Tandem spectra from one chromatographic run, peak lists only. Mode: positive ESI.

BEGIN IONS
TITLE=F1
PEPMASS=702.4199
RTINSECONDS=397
172.089 1
216.952 1
224.130 2
235.112 2
240.064 1
275.193 1
279.207 1
295.248 1
336.196 1
337.281 2
349.244 2
353.227 1
355.132 1
355.192 1
365.130 1
365.150 2
376.277 2
397.272 1
413.274 1
428.201 2
462.261 1
499.410 1
523.232 1
527.300 1
538.795 2
539.359 12
540.365 14
541.364 2
603.326 2
605.230 1
643.258 1
678.826 1
683.275 1
699.425 1
699.470 1
702.417 100
END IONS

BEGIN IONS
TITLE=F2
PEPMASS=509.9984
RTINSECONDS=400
199.112 25
204.113 32
211.109 27
227.176 26
243.139 39
249.107 24
267.161 42
268.106 31
271.207 25
279.851 31
291.194 29
299.084 23
330.159 27
339.141 25
345.281 26
347.264 23
351.297 49
353.115 23
355.289 25
361.256 24
364.137 30
379.232 25
395.980 50
404.494 29
424.467 24
437.134 27
442.504 32
465.319 29
471.345 43
478.257 27
493.334 100
494.330 38
507.263 24
507.318 23
507.382 51
508.306 48
END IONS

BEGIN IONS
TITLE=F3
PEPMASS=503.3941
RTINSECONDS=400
175.152 38
201.087 46
201.164 38
227.104 42
231.149 59
231.205 53
235.172 35
239.167 36
245.154 45
245.198 55
253.187 35
261.220 66
262.228 37
277.191 43
279.235 100
280.232 66
282.110 35
287.115 40
295.142 37
311.243 48
313.273 60
314.217 48
315.228 36
323.221 36
331.239 43
355.209 36
386.263 45
417.332 37
435.414 42
443.344 35
465.342 44
472.360 69
500.299 33
500.372 46
501.311 71
501.379 40
END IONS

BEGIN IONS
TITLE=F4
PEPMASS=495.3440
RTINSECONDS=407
188.064 18
188.147 9
190.168 6
205.158 8
215.107 7
217.160 15
219.167 7
221.150 11
223.074 10
239.182 11
255.149 10
263.277 10
276.154 5
302.180 6
313.791 10
319.842 14
353.276 6
363.149 7
366.721 16
367.821 11
369.274 8
381.303 5
386.299 6
407.831 15
410.270 9
427.058 6
435.277 6
437.239 6
451.346 7
457.364 13
464.317 14
466.814 8
480.329 9
493.286 28
493.339 11
495.347 100
END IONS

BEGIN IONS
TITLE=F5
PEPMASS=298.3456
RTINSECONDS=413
177.026 5
179.102 7
186.222 12
187.235 11
223.141 2
229.156 4
237.043 6
241.113 4
244.157 5
287.094 2
298.345 100
END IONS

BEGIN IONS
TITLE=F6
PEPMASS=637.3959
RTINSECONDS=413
179.073 100
180.074 25
184.074 44
201.164 27
203.191 18
207.104 18
212.077 17
215.055 16
235.094 18
263.232 16
277.209 18
294.061 15
301.147 20
331.061 23
341.203 17
344.224 16
353.149 17
365.133 16
407.322 17
409.306 20
429.327 68
430.335 17
435.326 22
441.334 23
445.238 16
446.207 21
446.689 18
455.322 18
504.218 20
536.234 18
544.217 20
598.227 21
611.528 17
621.246 17
623.257 24
635.407 35
END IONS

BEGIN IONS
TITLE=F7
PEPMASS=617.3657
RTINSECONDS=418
187.159 12
214.153 11
215.176 20
230.110 15
255.209 9
261.215 17
267.164 16
271.154 9
284.210 11
289.136 11
293.218 9
295.233 12
315.124 10
315.160 10
315.230 15
343.134 9
378.338 13
389.329 10
406.224 13
408.344 9
411.270 10
435.324 9
445.185 10
446.269 9
474.330 13
525.357 11
526.257 12
548.311 9
578.287 10
598.342 12
599.313 11
613.342 9
614.221 13
614.414 10
615.410 10
617.371 100
END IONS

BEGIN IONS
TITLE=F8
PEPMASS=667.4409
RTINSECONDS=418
185.098 5
209.079 5
211.143 6
219.098 5
228.061 6
260.079 5
305.209 5
327.195 7
357.223 5
380.333 5
420.293 5
429.245 7
473.340 6
510.234 5
519.238 6
551.241 5
552.200 7
566.245 4
577.819 5
581.400 5
582.241 9
593.234 10
594.210 5
595.218 10
596.229 12
605.438 5
610.243 9
612.239 4
617.385 5
621.224 7
637.238 6
638.237 4
653.253 12
664.418 9
665.456 11
667.441 100
END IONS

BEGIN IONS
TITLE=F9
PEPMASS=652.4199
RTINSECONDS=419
165.969 8
184.074 100
184.126 14
185.076 9
189.055 10
189.161 10
213.160 8
239.185 8
245.193 9
261.105 8
273.191 9
288.210 9
317.208 9
343.059 10
365.295 9
385.232 16
398.144 9
412.300 13
427.097 9
431.304 8
437.092 8
446.367 12
460.207 12
465.212 11
470.357 11
480.976 8
504.178 7
505.198 8
577.242 8
583.259 9
584.318 7
597.227 17
633.337 11
649.391 15
650.329 9
650.383 8
END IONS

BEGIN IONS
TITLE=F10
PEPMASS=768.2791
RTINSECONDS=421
291.065 15
309.075 100
310.081 29
321.079 7
380.248 4
399.124 11
469.327 4
749.496 4
END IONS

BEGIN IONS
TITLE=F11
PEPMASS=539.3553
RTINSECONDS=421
166.947 13
184.072 59
187.150 10
225.084 11
235.067 8
247.010 14
267.106 9
274.108 10
287.180 8
294.090 10
299.093 10
306.168 9
312.204 9
322.282 9
327.124 8
328.261 9
351.245 8
356.088 9
373.212 10
377.031 13
386.735 10
389.204 11
401.183 14
414.194 11
425.298 10
441.292 11
465.279 8
469.084 8
491.277 8
509.327 13
518.375 8
521.280 9
536.406 13
537.322 20
537.433 16
539.353 100
END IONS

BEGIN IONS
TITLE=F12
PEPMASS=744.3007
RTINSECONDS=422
197.150 7
242.279 7
247.131 11
261.113 8
273.130 6
411.361 14
412.356 8
415.700 8
432.213 6
460.223 25
461.233 28
488.214 9
489.228 11
492.248 22
493.255 9
505.220 22
506.218 19
513.227 8
519.244 18
520.244 100
521.248 46
522.252 21
531.234 20
532.249 12
559.227 35
560.240 8
560.264 9
561.248 7
591.259 61
592.264 29
593.280 13
658.279 6
686.296 9
693.207 6
741.487 8
744.298 22
END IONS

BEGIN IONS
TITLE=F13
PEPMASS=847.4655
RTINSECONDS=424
807.999 100
809.002 10
847.462 14
END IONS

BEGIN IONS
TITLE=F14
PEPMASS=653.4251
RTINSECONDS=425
173.146 7
201.165 12
207.078 7
225.120 7
283.199 7
285.187 8
354.206 10
365.323 8
395.083 7
397.248 8
425.206 10
458.157 8
465.302 7
468.237 7
493.320 8
521.219 10
534.267 7
551.200 8
551.269 8
551.349 7
567.248 9
568.268 9
570.257 9
577.233 15
591.319 7
596.252 7
611.287 7
619.214 7
622.432 7
624.347 7
635.431 9
650.432 16
651.269 7
651.410 29
651.436 28
653.419 100
END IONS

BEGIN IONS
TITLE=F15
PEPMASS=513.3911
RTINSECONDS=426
177.093 7
184.078 4
189.124 5
199.151 6
201.163 4
211.101 4
217.138 4
224.100 3
229.116 6
245.976 6
248.861 3
273.176 4
281.187 4
287.034 3
293.161 7
296.127 5
298.155 5
299.201 5
307.179 4
308.966 6
319.115 3
322.125 3
347.966 5
355.151 4
355.234 4
407.264 3
433.132 4
439.279 3
467.308 4
475.266 3
482.977 4
495.345 4
498.423 4
511.336 7
511.380 4
513.392 100
END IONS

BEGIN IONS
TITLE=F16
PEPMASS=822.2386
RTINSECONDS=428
184.076 10
291.065 14
309.075 57
310.079 50
311.081 8
322.080 7
400.123 6
585.152 8
586.149 5
703.195 100
704.193 43
705.212 11
706.200 4
822.239 66
END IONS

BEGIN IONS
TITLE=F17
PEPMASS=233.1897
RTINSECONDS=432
184.127 15
189.120 14
201.131 13
216.801 5
217.156 100
218.161 28
233.188 76
END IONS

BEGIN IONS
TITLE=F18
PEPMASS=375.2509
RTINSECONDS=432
200.156 10
203.178 8
213.163 8
240.031 10
257.104 7
262.143 8
316.220 7
323.237 6
339.187 5
358.092 11
360.256 6
367.172 11
375.250 100
END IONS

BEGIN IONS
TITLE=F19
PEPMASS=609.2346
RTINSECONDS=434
201.133 13
206.150 13
217.066 11
230.126 12
249.162 15
283.176 10
285.011 11
320.234 13
321.967 11
372.198 12
449.290 12
467.273 11
477.232 11
478.337 12
504.218 12
517.223 11
521.238 10
522.253 10
533.212 22
534.219 13
537.248 17
543.387 11
543.443 11
546.258 15
549.210 90
550.219 61
551.209 32
551.266 19
557.258 13
579.219 10
581.251 14
583.253 13
593.239 34
606.385 11
607.401 11
609.233 100
END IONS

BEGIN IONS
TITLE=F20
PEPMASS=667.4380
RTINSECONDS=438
197.139 5
209.122 8
224.214 6
251.121 4
273.153 4
301.223 4
308.955 4
339.974 4
364.297 4
369.186 5
390.699 5
408.230 4
433.312 5
446.243 4
449.251 4
457.299 6
465.263 4
480.460 4
489.316 5
510.241 4
515.305 5
516.350 4
517.265 4
524.381 4
569.237 5
580.310 5
597.385 5
609.424 4
617.450 4
629.341 5
649.438 6
651.239 7
664.430 10
665.415 27
665.494 6
667.440 100
END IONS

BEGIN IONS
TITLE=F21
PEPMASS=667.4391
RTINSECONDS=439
190.133 11
191.073 12
199.076 14
201.161 13
203.107 11
231.143 11
247.211 12
264.089 11
281.142 12
283.233 12
303.039 15
309.087 11
313.151 11
330.207 13
367.177 28
367.246 15
385.192 18
387.210 12
411.194 15
413.146 13
429.283 11
440.291 16
467.371 12
532.208 11
551.805 12
584.443 11
585.131 13
606.325 11
609.269 13
647.426 20
653.432 12
664.427 26
665.359 27
665.422 30
665.481 23
667.434 100
END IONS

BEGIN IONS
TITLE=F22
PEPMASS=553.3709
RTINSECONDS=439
205.194 3
209.082 4
227.159 3
242.102 3
260.131 3
275.199 3
307.223 3
342.258 3
344.105 3
369.140 5
369.236 3
372.200 3
375.296 3
389.158 3
391.192 4
414.335 3
421.302 3
429.318 3
445.264 5
459.233 3
469.159 3
497.336 4
513.354 3
516.327 4
517.275 4
519.327 3
521.311 3
521.357 5
522.362 5
535.371 5
538.356 3
550.368 3
551.255 3
551.294 4
551.371 12
553.369 100
END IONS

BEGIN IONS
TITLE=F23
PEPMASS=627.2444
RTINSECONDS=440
209.116 16
329.175 10
430.175 9
445.351 11
463.221 12
468.213 16
479.232 16
493.178 14
494.201 9
495.201 14
496.198 12
496.239 9
505.230 11
506.244 10
523.232 33
524.233 14
525.218 13
539.234 12
540.241 100
541.247 21
546.230 22
547.234 20
549.210 18
550.225 13
565.253 10
567.227 41
568.225 36
569.233 9
583.261 17
583.307 9
607.255 17
608.263 12
609.246 30
610.243 21
625.266 79
627.251 87
END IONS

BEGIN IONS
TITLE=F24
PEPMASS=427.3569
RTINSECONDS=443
169.117 35
175.145 55
183.119 33
187.152 30
188.148 38
199.144 33
201.166 37
205.125 29
205.164 79
207.180 33
211.144 30
217.195 42
221.067 40
227.177 28
229.203 67
235.203 35
238.160 32
239.182 36
251.170 37
254.216 32
267.136 36
269.228 34
270.234 33
273.190 38
278.141 34
295.247 36
303.196 35
319.218 33
338.178 37
339.138 32
351.302 28
391.330 36
397.259 29
409.344 73
410.352 56
427.353 100
END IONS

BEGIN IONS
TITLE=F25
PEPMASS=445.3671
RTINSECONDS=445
169.102 19
173.129 21
179.070 20
182.118 26
189.157 34
190.167 17
192.183 24
203.183 19
215.138 23
216.184 17
233.190 18
239.165 15
247.064 15
269.232 18
278.874 15
283.239 16
290.259 16
296.695 24
297.197 15
299.232 15
311.238 22
325.252 17
346.102 17
350.304 18
375.264 16
385.229 15
397.266 23
399.321 15
411.375 19
425.346 22
427.353 24
431.146 18
442.372 18
443.287 37
443.330 100
445.364 59
END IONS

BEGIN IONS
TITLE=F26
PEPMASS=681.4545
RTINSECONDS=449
215.178 1
225.126 1
241.172 1
262.181 1
265.086 1
267.195 1
272.115 1
296.223 1
309.059 1
313.081 1
315.068 1
335.183 1
335.261 1
363.179 1
376.213 1
388.088 1
400.297 1
413.293 1
481.286 1
494.323 1
507.284 1
509.379 1
549.204 1
549.343 1
585.378 1
597.954 3
598.944 1
599.947 1
603.218 1
604.222 1
606.105 1
649.450 2
668.301 1
679.373 2
679.439 13
681.454 100
END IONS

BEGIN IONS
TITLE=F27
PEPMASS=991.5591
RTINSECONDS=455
221.079 4
229.145 5
281.132 5
337.222 5
337.275 6
350.241 6
415.147 4
432.301 4
433.284 4
468.196 5
470.325 7
479.325 5
481.254 4
488.420 4
496.716 5
513.384 6
532.375 4
533.309 5
561.374 5
564.403 5
566.362 4
569.434 5
589.431 4
611.462 4
633.433 7
669.342 4
682.346 5
703.239 5
915.923 4
922.028 4
933.481 5
937.231 4
987.567 6
989.586 10
989.673 4
991.558 100
END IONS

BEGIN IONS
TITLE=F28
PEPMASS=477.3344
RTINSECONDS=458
173.095 13
187.111 11
188.119 15
189.162 10
191.180 8
198.095 8
203.175 15
205.125 10
215.180 12
216.186 13
219.179 8
231.133 10
239.183 9
245.200 13
255.139 9
273.255 10
281.190 14
282.187 9
292.269 8
301.173 12
303.174 8
313.206 10
323.271 14
325.218 11
329.254 10
344.138 10
348.141 12
394.313 8
395.323 12
397.308 8
413.338 18
429.294 10
430.344 8
433.255 12
456.324 11
477.329 100
END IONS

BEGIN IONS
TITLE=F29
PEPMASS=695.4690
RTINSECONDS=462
184.072 6
191.139 1
202.169 1
203.128 1
210.107 1
227.178 1
231.183 1
240.181 1
249.154 1
251.131 1
281.018 1
342.219 1
361.008 1
367.283 2
378.275 1
385.252 1
386.313 1
399.155 1
411.245 1
419.731 1
446.236 1
447.277 1
469.298 1
498.497 2
518.445 1
577.367 1
610.240 2
635.300 1
663.457 1
664.355 1
667.259 2
691.439 2
692.415 2
692.456 2
693.446 13
695.469 100
END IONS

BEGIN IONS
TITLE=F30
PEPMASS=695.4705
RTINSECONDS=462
184.075 21
185.077 4
201.130 2
203.174 2
247.170 2
261.218 2
279.232 3
299.142 2
301.226 2
312.090 2
314.187 2
321.124 2
331.153 2
335.259 2
337.111 2
343.139 2
345.193 2
456.252 2
469.397 2
483.349 2
493.351 2
535.409 2
560.815 2
633.443 2
657.432 2
663.495 2
667.281 2
669.301 2
675.443 2
677.458 2
692.458 2
692.539 2
693.291 2
693.357 2
693.448 10
695.470 100
END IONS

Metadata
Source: Trachymyrmex septentrionalis fungus garden
MS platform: maXis
Extract: dichloromethane/methanol
Method: C18 reversed phase, ESI, maXis Q-TOF
Material: fungus garden
Title: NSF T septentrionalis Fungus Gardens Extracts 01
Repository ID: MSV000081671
